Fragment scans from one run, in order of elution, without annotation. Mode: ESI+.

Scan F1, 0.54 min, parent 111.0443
110.067:14
111.017:7
111.043:100

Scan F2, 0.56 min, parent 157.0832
97.029:15
97.066:13
106.993:16
118.922:9
119.056:9
127.035:10
133.040:14
138.129:9
141.095:11
157.087:100

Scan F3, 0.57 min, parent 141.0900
81.032:10
85.027:10
95.048:8
97.065:100
99.082:14
110.028:12
112.031:10
113.106:8
128.051:9
141.092:91

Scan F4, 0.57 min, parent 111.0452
83.051:5
111.044:100

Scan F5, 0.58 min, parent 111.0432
83.051:4
97.028:6
101.025:10
111.045:100

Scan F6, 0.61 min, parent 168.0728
84.953:42
85.965:57
109.066:62
123.080:64
125.994:66
141.057:53
145.029:64
150.090:53
152.065:47
168.070:100

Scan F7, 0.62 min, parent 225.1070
122.078:9
133.105:7
134.067:13
172.956:7
203.042:8
206.089:12
207.088:8
209.077:7
215.076:9
225.109:100

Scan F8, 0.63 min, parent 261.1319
81.070:7
86.061:5
116.043:6
134.093:7
171.102:11
195.021:6
201.049:6
218.026:6
237.070:6
261.133:100

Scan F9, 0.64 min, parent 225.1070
149.056:51
166.087:100
178.085:55
182.075:89
184.032:64
187.007:56
189.150:56
206.076:67
207.069:78
209.215:60

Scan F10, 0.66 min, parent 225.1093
77.041:9
177.054:8
186.082:8
191.030:11
195.967:9
197.050:8
207.078:9
208.106:9
209.150:14
225.109:100

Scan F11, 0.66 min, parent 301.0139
128.108:5
135.044:5
185.080:31
186.090:42
187.091:9
204.032:11
221.060:100
222.059:13
223.055:18
301.016:20

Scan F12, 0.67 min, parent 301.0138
170.073:7
185.085:15
186.090:58
204.033:11
206.029:6
211.093:6
221.057:100
222.064:29
223.057:27
301.013:11

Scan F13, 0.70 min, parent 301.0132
157.090:5
158.067:5
168.075:5
185.083:33
186.093:41
204.037:13
221.058:100
222.064:19
223.056:21
299.141:8

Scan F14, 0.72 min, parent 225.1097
151.072:8
168.109:9
174.039:9
178.089:9
195.022:10
198.003:10
206.077:10
207.102:13
209.142:10
225.113:100

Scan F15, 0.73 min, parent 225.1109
138.057:8
139.074:7
151.116:11
153.090:7
167.082:12
170.995:8
181.146:18
195.065:9
206.082:12
225.110:100

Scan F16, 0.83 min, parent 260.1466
85.066:12
118.048:16
125.098:12
143.106:30
165.076:11
171.084:61
172.096:12
180.091:100
217.074:18
235.090:18

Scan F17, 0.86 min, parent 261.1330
143.111:4
151.070:7
171.087:11
180.091:60
181.094:3
182.090:3
199.071:4
217.073:6
243.032:4
261.130:100

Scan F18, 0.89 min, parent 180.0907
107.089:3
118.048:10
125.097:3
127.049:7
143.102:4
146.037:5
153.073:3
171.087:90
172.089:5
180.091:100

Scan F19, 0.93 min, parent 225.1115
100.973:6
119.090:8
149.010:7
152.084:5
177.065:10
178.053:6
180.061:7
203.074:6
209.152:7
225.110:100

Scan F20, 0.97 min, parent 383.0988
181.085:41
209.072:9
213.118:11
221.078:17
223.093:34
225.111:97
226.114:10
265.067:9
363.207:9
383.096:100

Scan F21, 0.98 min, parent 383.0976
181.087:25
183.098:11
184.058:12
197.086:11
223.104:18
225.111:100
228.124:10
245.061:12
297.018:10
383.097:74

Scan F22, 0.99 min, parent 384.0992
181.082:30
209.080:18
211.089:26
221.085:10
223.093:14
225.110:100
227.121:12
279.178:9
307.116:13
384.097:13

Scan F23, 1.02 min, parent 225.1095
107.049:5
114.095:6
119.017:6
144.987:8
148.088:6
198.015:6
207.027:6
216.038:8
221.962:8
225.111:100

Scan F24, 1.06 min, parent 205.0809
133.052:9
142.054:12
147.043:20
153.046:9
155.073:9
177.127:16
188.068:11
193.072:10
195.082:10
205.082:100

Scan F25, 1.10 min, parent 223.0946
109.064:4
125.031:4
137.094:3
139.112:3
152.077:3
181.013:3
187.963:3
202.976:3
205.084:3
223.096:100

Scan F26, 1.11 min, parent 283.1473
134.031:73
152.059:75
153.129:56
161.091:100
169.127:65
173.090:67
193.106:69
225.105:92
242.965:62
270.000:73

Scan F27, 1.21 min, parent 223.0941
85.069:2
97.028:1
111.081:1
146.040:2
169.105:1
179.126:2
180.119:2
183.086:2
206.075:3
223.095:100

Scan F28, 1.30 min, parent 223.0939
143.107:1
151.077:2
159.080:1
170.073:2
176.050:2
183.102:2
197.127:2
205.088:1
207.141:2
223.095:100

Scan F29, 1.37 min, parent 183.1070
85.069:21
97.064:25
99.044:35
123.079:28
125.059:100
137.094:44
147.081:48
155.108:37
159.968:16
165.091:96

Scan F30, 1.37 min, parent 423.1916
123.044:5
139.036:7
181.052:5
207.065:7
223.094:100
224.092:13
225.073:5
225.110:50
265.138:6
291.083:18

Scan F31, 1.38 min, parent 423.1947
123.045:6
139.040:13
147.050:7
165.057:7
183.098:6
223.093:100
224.092:6
225.112:70
265.110:5
291.091:28

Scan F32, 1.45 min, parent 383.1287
160.037:12
183.100:46
191.069:14
223.094:100
224.099:16
225.109:18
279.018:11
283.946:16
297.074:11
329.140:15

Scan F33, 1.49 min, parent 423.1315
123.044:15
139.036:34
189.056:9
207.064:8
223.095:100
224.099:11
225.071:13
225.111:20
291.087:83
292.095:11

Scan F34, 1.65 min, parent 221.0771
113.061:8
117.063:8
125.060:8
151.032:9
176.089:7
181.131:7
187.045:7
203.083:16
211.048:17
221.081:100

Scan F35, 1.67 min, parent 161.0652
100.992:8
104.030:9
105.033:10
112.989:5
123.045:7
130.069:14
139.057:6
147.054:12
148.039:10
161.065:100

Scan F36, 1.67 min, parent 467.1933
183.098:65
209.081:80
267.113:63
267.150:80
270.073:63
290.067:100
311.135:61
335.104:67
359.837:67
452.828:61

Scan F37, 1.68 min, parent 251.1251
87.048:7
112.045:9
151.112:7
160.058:11
164.070:8
206.086:12
221.035:7
233.078:10
242.128:8
251.127:100

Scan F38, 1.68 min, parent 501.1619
109.101:64
225.093:84
255.124:76
299.151:100
314.075:80
317.080:89
321.190:62
375.293:76
381.154:62
403.115:76

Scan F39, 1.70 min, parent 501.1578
137.060:17
230.065:10
245.065:8
251.128:11
301.156:11
322.085:9
323.116:10
327.097:9
369.115:10
501.160:100

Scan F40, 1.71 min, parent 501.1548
137.060:11
163.066:9
251.127:13
277.105:10
286.173:12
325.147:9
330.167:9
351.122:10
411.059:10
501.159:100

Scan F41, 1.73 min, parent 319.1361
113.071:11
116.072:7
117.090:7
200.102:8
211.059:8
231.061:8
262.142:9
303.143:9
304.136:7
319.138:100

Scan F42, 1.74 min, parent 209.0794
103.023:8
103.054:7
105.073:6
129.091:6
162.063:12
163.080:8
168.967:7
179.072:10
192.075:11
209.080:100

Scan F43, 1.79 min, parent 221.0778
132.077:7
140.049:8
148.113:8
153.035:8
177.133:8
183.049:8
186.053:10
208.059:8
214.088:9
221.080:100

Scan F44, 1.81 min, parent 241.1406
113.027:8
123.116:8
147.000:6
185.079:7
195.056:6
207.138:7
219.066:11
222.110:8
223.076:6
241.141:100

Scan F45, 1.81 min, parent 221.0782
133.096:7
149.022:8
149.059:9
166.053:7
179.048:10
187.042:8
189.056:10
203.060:7
204.144:9
221.076:100

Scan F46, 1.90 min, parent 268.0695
99.043:100
101.060:82
122.069:95
143.000:74
177.074:82
184.061:82
207.061:82
209.071:95
210.117:87
223.075:82

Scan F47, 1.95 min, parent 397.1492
86.096:4
167.066:4
209.078:18
225.077:4
234.088:6
235.092:5
245.088:4
274.100:5
317.111:5
397.148:100

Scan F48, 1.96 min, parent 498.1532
115.037:11
153.056:16
185.081:100
186.082:14
209.082:15
227.096:16
251.124:28
281.101:26
317.120:9
498.153:27

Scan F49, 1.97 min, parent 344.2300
89.061:12
133.085:16
134.086:5
153.055:22
154.060:8
163.088:5
185.081:100
237.135:5
327.198:47
328.204:7

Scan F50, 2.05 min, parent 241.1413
99.045:10
122.068:6
127.074:8
153.091:12
156.068:7
185.045:8
205.118:6
213.078:15
223.102:7
241.139:100

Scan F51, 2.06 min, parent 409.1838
209.080:7
223.089:8
229.082:5
239.126:7
251.082:10
265.027:5
347.121:7
365.149:28
391.207:10
409.185:100

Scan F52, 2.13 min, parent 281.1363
105.071:5
138.110:6
147.004:5
149.010:6
168.063:5
205.077:6
221.050:6
265.140:10
279.117:6
281.136:100

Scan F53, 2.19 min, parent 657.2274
156.012:49
157.015:12
158.010:7
183.120:7
271.033:100
272.034:26
273.026:12
355.180:8
504.830:7
597.429:6

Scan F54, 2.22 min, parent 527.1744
220.071:7
239.123:9
265.105:11
267.123:11
267.157:27
281.138:18
283.152:38
329.087:8
443.731:8
527.177:100

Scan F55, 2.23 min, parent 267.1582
125.100:5
130.070:6
156.007:7
187.071:6
187.115:5
191.110:9
246.148:7
249.105:5
249.149:7
267.156:100

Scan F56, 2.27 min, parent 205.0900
95.089:6
132.082:6
141.090:7
161.065:23
163.025:7
183.080:20
189.047:6
189.129:6
194.073:7
205.089:100

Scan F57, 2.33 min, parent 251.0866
95.050:56
124.049:54
137.057:58
143.087:59
164.064:100
176.063:58
194.040:69
232.137:58
245.078:53
251.087:85

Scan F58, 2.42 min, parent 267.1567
95.086:4
131.087:3
141.091:6
197.111:4
203.075:4
208.121:3
231.128:7
249.144:7
265.145:6
267.158:100

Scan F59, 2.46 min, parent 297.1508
128.066:38
131.052:75
132.056:71
133.065:73
177.091:78
211.074:61
225.100:45
277.118:39
279.137:100
295.149:66

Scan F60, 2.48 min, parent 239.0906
94.070:12
133.085:13
159.065:14
162.100:11
163.108:13
167.050:12
206.072:15
222.123:11
231.045:11
239.092:100
